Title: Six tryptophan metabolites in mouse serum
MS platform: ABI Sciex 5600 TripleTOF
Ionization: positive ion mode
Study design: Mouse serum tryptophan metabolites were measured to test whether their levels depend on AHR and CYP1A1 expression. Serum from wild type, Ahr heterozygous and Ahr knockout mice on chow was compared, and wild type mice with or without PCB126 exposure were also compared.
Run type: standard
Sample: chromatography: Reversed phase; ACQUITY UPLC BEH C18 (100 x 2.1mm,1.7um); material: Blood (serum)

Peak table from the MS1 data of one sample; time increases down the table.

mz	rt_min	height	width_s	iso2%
213.0730	7.21	7.5e1	21	-
223.0952	7.21	6.2e1	26	-
299.1489	7.33	8.7e2	12	-
165.0763	7.33	3.7e2	19	-
146.0597	7.33	2.9e2	7	-
135.0805	7.33	2.8e2	10	-
337.1060	7.33	1.7e2	24	-
398.0690	7.33	1.7e2	12	-
383.1039	7.33	1.6e2	21	-
169.0508	7.33	1.4e2	24	-
327.0770	7.33	6.1e1	17	-
158.1533	7.33	5.3e1	12	-
211.0937	7.37	4.8e2	10	-
171.1008	7.37	3.4e2	10	-
409.1594	7.37	2.7e2	7	-
125.0956	7.37	2.6e2	10	-
305.1568	7.37	1.7e2	48	-
287.1480	7.37	1.3e2	40	-
245.0784	7.37	1.2e2	43	-
219.8966	7.37	1.1e2	29	-
174.9560	7.37	9.8e1	26	-
201.0734	7.37	9.8e1	59	-
107.0852	7.37	8.1e1	17	-
111.0810	7.37	7.8e1	38	-
341.1612	7.37	7.4e1	21	-
125.9858	7.41	3.5e2	24	-
392.8172	7.41	2.3e2	14	-
279.0932	7.41	2.3e2	12	-
143.1069	7.41	2.0e2	14	-
140.9622	7.41	1.9e2	10	-
209.1156	7.41	1.7e2	21	-
279.1584	7.41	1.7e2	21	-
211.1305	7.41	1.6e2	12	-
245.0997	7.41	1.6e2	14	-
296.8647	7.41	1.5e2	40	-
139.1113	7.41	1.3e2	14	-
295.1529	7.41	1.3e2	43	-
153.0895	7.41	1.2e2	24	-
387.2003	7.41	1.2e2	38	-
385.2185	7.41	1.2e2	14	-
360.2090	7.41	1.2e2	12	-
247.8944	7.41	1.2e2	29	-
229.1408	7.41	1.0e2	21	-
277.1005	7.41	9.3e1	19	-
258.1416	7.41	9.0e1	14	-
182.9856	7.41	8.4e1	24	-
115.9388	7.41	8.0e1	24	-
162.0546	7.41	7.9e1	29	-
185.9221	7.41	6.8e1	29	-
181.0824	7.41	6.7e1	17	-
79.0203	7.41	4.4e1	12	-
337.2249	7.45	8.4e1	21	-
215.0896	7.45	8.0e1	57	-
125.9648	7.45	6.9e1	14	-
235.1314	7.49	6.0e1	14	-
147.0672	7.53	3.1e2	10	-
277.1404	7.53	7.2e1	17	-
151.0747	7.53	6.3e1	31	-
171.0616	7.53	5.5e1	14	-
199.0940	7.56	6.0e2	36	-
163.1331	7.56	4.5e2	7	-
315.1432	7.56	1.2e2	24	-
241.1419	7.56	8.0e1	43	-
459.2596	7.56	7.8e1	17	-
191.9362	7.56	6.1e1	26	-
156.9658	7.60	3.7e2	24	-
126.9646	7.60	3.3e2	69	-
371.2035	7.60	2.6e2	19	-
210.9331	7.60	1.9e2	14	-
225.9130	7.60	1.7e2	24	-
313.1429	7.60	1.7e2	71	-
278.8953	7.60	1.5e2	12	-
341.0939	7.60	1.3e2	38	-
307.8617	7.60	1.2e2	24	-
337.2215	7.60	1.1e2	12	-
87.9248	7.60	1.1e2	12	-
355.1101	7.60	1.1e2	88	-
327.1788	7.60	1.0e2	38	-
153.1261	7.60	9.0e1	10	-
181.1216	7.60	8.2e1	24	-
141.0686	7.60	7.2e1	14	-
759.5729	7.64	8.7e1	14	-
223.9900	7.64	8.0e1	24	-
332.2119	7.64	7.5e1	36	-
230.8905	7.64	7.4e1	21	-
357.1532	7.64	5.1e1	21	-
91.0541	7.64	3.6e1	24	-
218.2112	7.76	6.0e2	7	-
432.2714	7.76	1.4e2	24	-
351.1004	7.76	1.2e2	50	-
345.1907	7.76	1.1e2	21	-
426.3096	7.76	9.8e1	24	-
211.1338	7.76	8.9e1	17	-
373.0991	7.76	8.8e1	45	-
265.1422	7.76	6.8e1	24	-
293.8562	7.80	2.8e2	55	-
414.2696	7.80	2.4e2	10	-
239.0909	7.80	2.2e2	19	-
81.9370	7.80	2.2e2	176	-
179.1050	7.80	2.1e2	12	-
